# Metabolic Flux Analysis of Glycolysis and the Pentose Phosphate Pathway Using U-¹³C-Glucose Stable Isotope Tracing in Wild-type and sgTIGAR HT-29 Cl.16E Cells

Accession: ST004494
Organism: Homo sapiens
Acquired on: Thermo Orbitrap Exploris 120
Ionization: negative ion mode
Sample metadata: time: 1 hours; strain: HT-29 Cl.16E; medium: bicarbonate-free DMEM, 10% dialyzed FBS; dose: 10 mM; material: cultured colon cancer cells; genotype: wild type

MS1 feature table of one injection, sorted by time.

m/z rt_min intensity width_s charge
120.0316 4.38 2.8e5 4 -
320.9969 4.38 2.8e5 7 -
410.9872 4.38 1.4e6 12 -
813.0153 4.38 1.2e6 9 1
985.5103 4.38 6.6e5 4 -
403.0000 4.38 6.5e5 12 -
1037.9901 4.38 5.2e5 4 -
902.0661 4.38 3.8e5 5 -
141.0348 4.38 3.8e5 1 -
423.1120 4.39 9.2e5 3 -
225.9945 4.39 6.5e5 5 -
780.5036 4.39 3.2e5 2 -
201.0575 4.39 2.9e5 4 -
486.0070 4.39 2.3e5 2 -
143.0211 4.39 1.9e6 1 -
718.0130 4.39 4.6e5 8 -
247.0451 4.39 4.0e5 5 -
885.9651 4.39 4.8e5 8 -
510.0249 4.39 3.2e5 3 -
944.0066 4.40 1.1e6 8 -
485.0032 4.40 9.3e5 15 -
996.9894 4.40 5.1e5 6 2
575.9968 4.40 4.5e5 5 -
709.9786 4.40 4.2e5 7 -
231.0486 4.40 2.9e5 2 -
611.0409 4.40 2.4e5 4 -
738.0601 4.40 7.6e5 6 1
249.0163 4.40 5.8e5 10 -
469.0074 4.40 4.3e5 4 -
915.4875 4.40 3.9e5 3 -
821.5041 4.40 3.7e5 8 -
492.9903 4.41 1.4e6 14 -
149.0455 4.41 4.8e5 2 -
181.0094 4.41 1.9e5 5 -
926.9667 4.41 7.1e5 9 -
955.9877 4.41 6.4e5 5 -
223.0275 4.41 5.4e5 4 -
305.0790 4.41 2.7e5 3 -
100.0404 4.41 2.5e5 6 -
914.9864 4.42 6.5e5 6 -
99.0064 4.42 5.1e5 10 -
529.0379 4.42 3.1e5 6 -
201.0255 4.43 1.4e6 6 -
574.0538 4.43 9.8e5 6 -
410.0479 4.43 9.7e5 5 -
820.0631 4.43 6.3e5 5 -
792.4832 4.43 4.1e5 5 -
833.4850 4.43 3.7e5 5 -
920.5476 4.43 2.4e5 3 -
70.3376 4.43 1.9e6 3 -
492.0509 4.43 1.3e6 6 -
656.0570 4.43 9.0e5 6 -
873.9848 4.43 6.4e5 6 2
750.9802 4.43 5.7e5 7 2
697.9976 4.43 3.9e5 4 -
651.0090 4.43 2.2e5 5 -
606.7708 4.43 2.0e5 5 -
762.9606 4.43 4.7e5 5 -
387.0434 4.43 3.9e5 3 -
696.9889 4.43 3.5e5 8 -
860.9948 4.43 2.8e5 7 -
854.9988 4.43 2.1e5 2 -
922.9741 4.43 2.0e5 4 -
832.9833 4.44 8.5e5 6 1
791.9819 4.44 8.0e5 7 -
112.0517 4.44 6.2e5 19 -
821.0666 4.44 2.3e5 4 -
840.9700 4.44 2.2e5 6 -
927.9704 4.44 2.0e5 5 -
472.0037 4.44 5.2e5 9 -
328.0449 4.44 4.9e5 6 -
668.9771 4.44 2.2e5 5 -
1008.9695 4.45 7.1e5 7 -
554.0069 4.45 5.2e5 6 -
636.0098 4.45 5.0e5 4 -
977.0209 4.45 3.8e5 7 1
551.0602 4.45 2.8e5 2 -
203.0232 4.45 2.5e5 6 -
845.9678 4.45 1.8e5 3 -
657.0602 4.46 1.9e5 4 -
1032.9313 4.46 2.2e5 5 -
729.9752 4.46 2.0e5 1 -
201.0255 4.47 1.4e6 4 -
967.9681 4.47 4.1e5 4 -
800.0157 4.47 2.6e5 5 -
590.9675 4.47 2.4e5 8 -
763.4623 4.47 2.1e5 2 -
927.4684 4.47 2.1e5 4 -
844.9639 4.47 6.0e5 6 -
74.0248 4.47 4.4e5 3 -
1020.9500 4.47 2.7e5 3 -
845.4653 4.47 2.7e5 1 -
614.9860 4.47 2.2e5 4 -
143.9914 4.48 1.5e6 7 -
307.9976 4.48 6.0e5 5 -
778.9923 4.48 3.4e5 5 -
938.9474 4.48 2.5e5 5 -
200.0540 4.48 1.3e6 4 1
390.0005 4.48 6.4e5 11 -
968.4700 4.48 2.2e5 5 -
